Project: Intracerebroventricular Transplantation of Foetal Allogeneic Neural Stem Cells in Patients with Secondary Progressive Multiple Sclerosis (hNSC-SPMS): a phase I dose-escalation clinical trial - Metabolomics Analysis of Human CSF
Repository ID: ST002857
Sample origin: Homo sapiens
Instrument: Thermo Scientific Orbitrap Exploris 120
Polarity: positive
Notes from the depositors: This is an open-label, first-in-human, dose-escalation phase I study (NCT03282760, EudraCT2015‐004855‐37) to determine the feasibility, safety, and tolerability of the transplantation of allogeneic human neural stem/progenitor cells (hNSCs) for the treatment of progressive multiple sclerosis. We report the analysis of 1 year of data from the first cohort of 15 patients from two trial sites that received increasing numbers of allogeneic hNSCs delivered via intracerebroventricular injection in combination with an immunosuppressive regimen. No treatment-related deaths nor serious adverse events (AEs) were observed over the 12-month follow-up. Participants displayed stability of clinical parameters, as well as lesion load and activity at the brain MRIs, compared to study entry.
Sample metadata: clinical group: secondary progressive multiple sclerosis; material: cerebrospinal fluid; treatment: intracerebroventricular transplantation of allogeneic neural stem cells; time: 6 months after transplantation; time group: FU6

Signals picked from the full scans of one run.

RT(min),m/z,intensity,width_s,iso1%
2.07,375.212,3.3e5,2,-
2.07,311.220,7.4e4,8,-
2.07,287.222,7.0e4,1,-
2.07,790.624,6.3e4,9,-
2.07,391.333,5.9e4,6,56
2.07,125.096,5.6e4,1,-
2.07,251.162,5.6e4,4,-
2.07,780.230,5.5e4,9,-
2.07,169.122,5.4e4,6,-
2.07,355.278,4.5e4,5,-
2.07,579.174,3.9e4,1,-
2.07,302.305,5.3e5,1,-
2.07,228.269,5.0e5,2,17
2.07,213.600,4.8e5,2,20
2.07,387.274,3.4e5,2,30
2.07,277.128,2.9e5,1,-
2.07,235.130,1.7e5,1,-
2.07,318.300,1.3e5,1,-
2.07,277.216,1.2e5,2,-
2.07,185.117,9.9e4,1,-
2.07,406.840,9.8e4,7,-
2.07,385.167,9.7e4,1,-
2.07,544.346,8.9e4,1,-
2.07,511.187,7.4e4,1,-
2.07,277.141,7.0e4,5,-
2.07,349.199,6.0e4,8,-
2.07,195.138,5.5e4,12,-
2.07,759.574,4.7e4,9,-
2.07,743.194,4.6e4,9,-
2.07,341.262,4.6e4,3,-
2.07,206.513,6.9e5,1,14
2.07,339.054,6.3e5,2,-
2.07,361.036,3.3e5,1,-
2.07,258.279,3.1e5,1,-
2.07,227.026,1.4e5,1,-
2.07,407.042,1.2e5,1,-
2.07,370.991,1.2e5,1,-
2.07,340.053,1.1e5,2,-
2.07,397.834,1.0e5,5,-
2.07,744.591,1.0e5,13,-
2.07,384.827,9.4e4,6,35
2.07,207.511,9.1e4,1,-
2.07,341.051,7.5e4,2,-
2.07,281.051,6.6e4,2,-
2.07,316.285,5.9e4,1,-
2.07,300.061,5.4e4,2,-
2.07,146.081,4.6e4,8,-
2.08,83.060,2.5e5,1,-
2.08,113.071,2.4e5,1,-
2.08,256.300,1.3e5,1,-
2.08,322.078,9.7e4,2,-
2.08,412.018,7.5e4,1,-
2.08,371.819,4.0e4,4,-
2.08,360.319,3.9e4,7,-
2.08,213.142,1.8e5,10,-
2.08,199.169,1.2e5,1,-
2.08,397.324,8.9e4,11,-
2.08,400.338,4.3e4,7,-
2.08,285.206,3.9e4,6,-
2.09,161.081,1.8e5,2,-
2.09,384.325,1.5e5,8,-
2.09,149.023,6.7e4,2,-
2.09,300.290,6.6e4,1,-
2.09,158.964,1.9e5,6,-
2.09,407.346,1.8e5,8,57
2.09,211.133,8.2e4,4,-
2.09,214.253,6.9e4,1,-
2.09,385.183,6.2e4,1,-
2.09,307.152,5.1e4,1,-
2.09,155.143,4.9e4,6,-
2.10,398.341,2.3e5,8,-
2.10,136.022,2.1e5,2,-
2.10,90.008,1.1e5,1,-
2.10,785.086,5.5e4,5,-
2.10,241.216,4.4e4,4,-
2.10,261.110,5.5e5,1,-
2.10,688.162,4.2e5,4,55
2.10,782.189,3.6e5,6,-
2.10,270.316,2.3e5,1,-
2.10,406.338,1.7e5,8,-
2.10,249.146,5.6e4,6,-
2.10,163.075,5.3e4,1,-
2.11,693.117,3.7e5,5,56
2.11,435.235,1.1e5,1,-
2.11,645.187,1.1e5,3,49
2.11,779.231,1.0e5,13,-
2.11,411.272,8.2e4,3,-
2.11,343.286,7.4e4,9,-
2.11,393.298,7.3e4,5,-
2.11,335.219,5.5e4,11,-
2.11,505.335,5.4e4,1,-
2.11,784.186,1.3e5,10,41
2.11,298.111,1.1e5,2,-
2.11,374.327,9.4e4,1,-
2.11,640.232,4.9e4,5,-
2.11,822.093,4.8e4,2,-
2.11,167.107,1.2e5,1,-
2.11,814.624,8.7e4,12,-
2.11,211.169,6.5e4,2,-
2.11,273.242,4.0e4,2,-
2.12,255.159,6.8e4,1,-
2.12,139.112,4.2e4,3,-
2.12,207.032,7.3e5,1,-
2.12,876.571,6.6e5,1,49
2.12,140.068,6.2e5,1,-
2.12,270.978,6.2e5,1,-
2.12,834.599,6.1e5,1,52
2.12,225.043,5.1e5,1,-
2.12,498.901,4.2e5,1,-
2.12,813.685,4.0e5,12,74
2.12,811.669,3.9e5,12,55
2.12,850.555,3.4e5,1,49
2.12,80.948,3.2e5,1,-
2.12,180.990,3.0e5,1,-
2.12,785.654,3.0e5,11,56
2.12,218.920,2.9e5,1,-
2.12,372.882,2.9e5,1,-
2.12,440.869,2.8e5,1,-
2.12,833.651,2.6e5,2,57
2.12,835.667,2.6e5,2,57
2.12,186.981,2.2e5,1,-
2.12,249.059,2.1e5,1,-
2.12,818.604,2.0e5,1,51
2.12,566.889,1.8e5,1,-
2.12,352.898,1.8e5,1,-
2.12,181.988,1.7e5,1,-
2.12,464.130,1.7e5,1,-
2.12,807.636,1.7e5,2,-
2.12,420.885,1.6e5,1,-
2.12,766.573,1.6e5,1,-
2.12,768.589,1.4e5,1,-
2.12,944.558,1.4e5,1,-
2.12,265.090,1.4e5,1,-
2.12,703.575,1.3e5,10,51
2.12,377.023,1.3e5,1,-
2.12,139.963,1.2e5,2,-
2.12,474.940,1.1e5,1,-
2.12,809.653,1.1e5,8,59
2.12,406.953,1.1e5,1,-
2.12,208.032,1.0e5,1,-
2.12,774.601,9.8e4,9,44
2.12,508.857,9.0e4,1,-
2.12,796.583,9.0e4,4,-
2.12,794.606,8.9e4,2,53
2.12,781.620,8.5e4,1,-
2.12,634.876,8.5e4,1,-
2.12,209.946,8.3e4,2,-
2.12,758.570,8.0e4,12,-
2.12,284.910,7.9e4,1,-
2.12,488.873,7.8e4,3,-
2.12,792.589,7.3e4,1,-
2.12,140.962,7.0e4,1,-
2.12,725.558,6.9e4,1,-
2.12,200.000,6.8e4,1,-
2.12,174.029,6.6e4,15,-
2.12,472.902,6.5e4,4,-
2.12,540.890,6.3e4,10,-
2.12,201.991,6.2e4,1,-
2.12,821.651,6.0e4,2,-
2.12,556.860,5.5e4,3,-
2.12,745.594,5.2e4,13,-
2.13,812.617,6.5e5,12,53
2.13,263.056,5.3e5,2,-
2.13,113.071,5.1e5,1,-
2.13,83.060,3.2e5,2,-
2.13,124.087,3.1e5,2,-
2.13,511.231,2.2e5,1,-
2.13,746.607,1.9e5,9,35
2.13,796.622,1.9e5,11,48
2.13,138.995,1.6e5,1,-
2.13,272.258,1.3e5,1,-
2.13,902.587,1.2e5,1,-
2.13,770.607,9.8e4,13,53
2.13,772.623,8.1e4,9,48
2.13,838.633,7.0e4,10,-
2.13,735.573,6.7e4,3,-
2.13,800.673,5.4e4,11,-
2.13,325.199,4.6e4,2,-
2.13,151.112,3.4e5,1,-
2.13,447.311,2.4e5,1,-
2.13,109.065,1.9e5,1,-
2.13,151.123,1.2e5,1,-
2.13,741.196,9.1e4,18,-
2.13,822.637,4.6e4,13,-
2.13,112.520,4.5e4,4,-
2.13,429.068,4.5e4,1,-
2.14,313.237,7.7e5,1,18
2.14,301.075,7.3e5,1,-
2.14,375.212,4.9e5,1,19
2.14,99.014,1.4e5,1,-
2.14,443.199,1.4e5,1,-
2.14,151.075,5.1e4,1,-
2.14,565.070,4.4e4,3,-
2.14,640.232,4.1e4,2,-
2.14,241.074,2.2e5,1,-
2.14,209.154,2.0e5,1,-
2.14,406.840,9.5e4,4,-
2.14,397.834,8.1e4,3,-
2.14,305.172,5.2e4,2,-
2.14,404.301,5.2e4,2,-
2.14,69.045,4.1e4,3,-
2.14,448.291,4.0e4,3,-
2.15,299.104,7.7e5,1,-
2.15,304.300,5.2e5,2,21
2.15,776.233,4.2e5,4,-
2.15,688.162,2.5e5,2,54
2.15,778.231,2.1e5,3,-
2.15,258.279,2.0e5,2,-
2.15,103.956,1.7e5,4,-
2.15,215.164,1.3e5,1,-
2.15,384.325,1.3e5,3,54
2.15,197.154,1.1e5,1,-
2.15,343.286,7.6e4,6,53
2.15,393.832,6.7e4,2,-
2.15,810.091,5.1e4,3,-
2.15,420.791,4.6e4,3,-
2.15,421.772,4.1e4,2,-
2.15,192.138,2.7e5,1,-
2.15,485.113,1.9e5,2,33
2.15,450.291,6.3e4,1,-
2.15,383.259,4.1e4,3,-
2.15,227.164,4.0e4,1,-
2.16,489.071,8.3e5,2,30
2.16,409.256,6.3e5,2,23
2.16,781.188,5.5e5,10,-
2.16,783.186,2.9e5,11,-
2.16,398.842,9.1e4,5,-
2.16,111.522,8.6e4,3,-
2.16,432.068,8.4e4,2,-
2.16,359.029,7.7e4,2,-
2.16,181.122,6.1e4,2,-
2.16,263.162,5.0e4,2,-
2.16,89.008,4.6e4,3,-
2.16,610.185,4.0e4,2,-
2.16,299.183,3.0e5,9,16
2.16,397.333,1.5e5,5,-
2.16,90.008,8.1e4,2,-
2.16,243.196,5.9e4,1,-
2.16,434.273,5.2e4,2,-
2.16,433.065,5.1e4,2,-
2.16,369.264,4.9e4,3,-
2.16,777.233,3.1e5,4,-
2.16,165.139,1.5e5,1,-
2.16,124.087,1.4e5,2,-
2.16,795.575,1.0e5,3,108
2.16,393.330,9.4e4,6,-
2.16,99.055,6.5e4,2,-
2.16,68.993,5.9e4,11,-
2.16,283.030,4.7e4,2,-
2.16,294.227,4.2e4,2,-
2.16,608.877,4.0e4,8,-
2.17,173.165,7.3e5,1,-
2.17,111.117,7.0e5,1,-
2.17,327.008,6.7e5,1,-
2.17,329.005,6.4e5,1,-
2.17,311.185,5.5e5,1,-
2.17,110.522,5.2e5,8,-
2.17,109.023,3.7e5,8,-
2.17,176.107,3.6e5,1,-
2.17,431.068,2.6e5,2,-
2.17,333.167,2.2e5,1,-
2.17,97.515,1.5e5,3,-
2.17,797.592,9.5e4,2,67
2.17,784.582,8.6e4,2,70
2.17,155.994,4.2e4,2,-
2.17,118.528,2.1e5,3,-
2.17,407.346,1.6e5,4,61
2.17,99.014,1.5e5,3,-
2.17,785.147,1.4e5,2,59
2.17,809.085,1.3e5,3,-
2.17,704.193,1.2e5,4,56
2.17,780.192,1.1e5,2,-
2.17,88.509,1.1e5,3,-
2.17,709.148,1.1e5,2,59
2.17,669.156,7.5e4,4,-
2.17,339.214,6.6e4,3,-
2.17,239.201,5.0e4,3,-
2.17,821.591,4.9e4,3,71
2.18,209.154,4.3e5,1,-
2.18,449.079,7.7e4,2,-
2.18,110.519,7.4e4,8,-
2.18,641.156,8.8e4,2,-
2.19,235.130,2.7e5,1,-
2.19,119.087,2.4e5,1,-
2.19,473.265,1.3e5,2,32
2.19,501.296,6.1e4,2,-
2.19,649.274,8.0e5,1,-
2.19,165.076,7.8e5,1,-
2.19,135.081,6.7e5,1,-
2.19,867.372,5.2e5,1,39
2.19,276.096,4.3e5,2,30
2.19,494.254,2.7e5,1,-
2.19,446.254,2.1e5,1,32
2.19,151.112,1.8e5,1,-
2.19,243.522,1.6e5,2,-
2.19,375.077,1.4e5,1,-
2.19,441.174,1.3e5,1,-
2.19,147.065,1.3e5,1,-
2.19,244.074,1.3e5,1,-
2.19,483.249,1.2e5,1,-
2.19,264.588,1.2e5,1,-
2.19,920.389,1.2e5,1,-
2.19,277.107,1.1e5,1,-
2.19,135.079,1.1e5,1,-
2.19,149.023,9.1e4,1,-
2.19,133.064,9.0e4,1,-
2.19,514.316,7.4e4,1,-
2.19,257.580,6.6e4,1,-
2.19,527.275,5.9e4,1,-
2.19,487.280,5.5e4,2,-
2.19,199.169,5.0e4,7,-
2.19,183.174,4.8e4,5,-
2.19,282.279,4.6e4,4,-
2.20,356.069,6.7e5,1,9
2.20,271.188,6.5e5,1,-
2.20,295.190,6.1e5,1,-
2.20,357.067,5.7e5,1,-
2.20,121.966,4.6e5,8,-
2.20,266.139,2.5e5,1,-
2.20,391.091,2.4e5,1,-
2.20,515.137,2.4e5,2,29
2.20,408.118,2.3e5,1,-
2.20,174.128,2.2e5,4,-
2.20,80.037,2.1e5,2,-
2.20,256.582,1.9e5,1,-
2.20,573.169,1.6e5,2,-
2.20,502.280,1.2e5,1,-
2.20,249.206,1.2e5,1,-
2.20,211.169,1.1e5,1,-
2.20,839.420,1.0e5,1,44
2.20,79.029,9.3e4,2,-
2.20,199.180,8.3e4,2,-
2.20,98.014,7.7e4,7,-
2.20,627.866,6.2e4,2,-
2.20,147.977,5.9e4,2,-
2.20,84.081,5.5e4,2,-
2.20,391.333,5.4e4,5,-
2.20,131.904,4.8e4,2,-
2.20,83.060,7.5e5,1,-
2.20,253.216,9.2e4,2,-
2.20,69.045,8.2e4,2,-
2.20,283.030,7.2e4,1,-
2.20,88.076,7.0e4,4,-
2.20,112.528,6.9e4,8,-
2.20,82.048,6.4e4,2,-
2.20,80.050,2.9e5,3,-
2.20,172.170,1.4e5,1,-
2.20,100.112,6.2e4,16,-
2.20,780.229,5.4e4,7,-
2.20,670.157,4.6e4,4,-
2.20,759.638,4.0e4,5,-
2.21,167.125,4.7e5,1,-
2.21,423.199,4.0e5,1,-
2.21,223.988,1.9e5,7,-
2.21,171.138,1.5e5,1,-
2.21,421.265,1.1e5,5,-
2.21,450.291,9.5e4,2,-
2.21,408.257,5.7e4,5,-
2.21,434.306,5.5e4,6,-
2.21,433.298,4.9e4,5,-
2.21,427.221,4.8e4,6,-
2.21,112.519,4.0e4,2,-
2.21,413.288,4.3e5,1,-
2.21,374.080,2.0e5,1,-
2.21,87.092,1.2e5,3,-
2.21,435.055,1.1e5,2,-
2.21,481.061,8.5e4,2,-
2.21,795.575,6.0e4,8,82
2.22,114.074,6.1e5,1,-
2.22,781.188,4.3e5,4,68
2.22,167.055,2.6e5,1,-
2.22,298.347,2.3e5,2,23
2.22,149.045,1.8e5,1,-
2.22,190.071,1.1e5,1,-
2.22,189.092,9.5e4,1,-
2.22,201.185,7.7e4,2,-
2.22,440.869,6.5e4,5,-
2.22,810.091,3.9e4,7,-
2.23,420.764,2.5e5,5,-
2.23,179.107,2.4e5,1,-
2.23,137.133,1.7e5,1,-
2.23,305.172,1.5e5,1,-
2.23,209.946,5.7e4,5,-
2.23,94.045,4.2e4,7,-
2.23,785.184,4.2e4,4,-
2.23,140.068,1.5e5,5,-
2.23,90.008,8.8e4,2,-
2.23,89.008,5.7e4,2,-
2.24,333.065,5.6e4,1,-
2.24,435.178,1.5e5,1,-
2.24,329.269,1.4e5,1,-
2.24,353.230,1.1e5,3,-
2.24,411.272,1.0e5,3,-
2.24,446.254,9.6e4,1,-
2.24,503.087,6.8e4,3,-
2.25,212.201,3.6e5,1,-
2.25,451.209,3.4e5,1,28
2.25,369.261,2.8e5,2,18
2.25,423.199,1.6e5,1,-
2.25,429.227,9.3e4,1,-
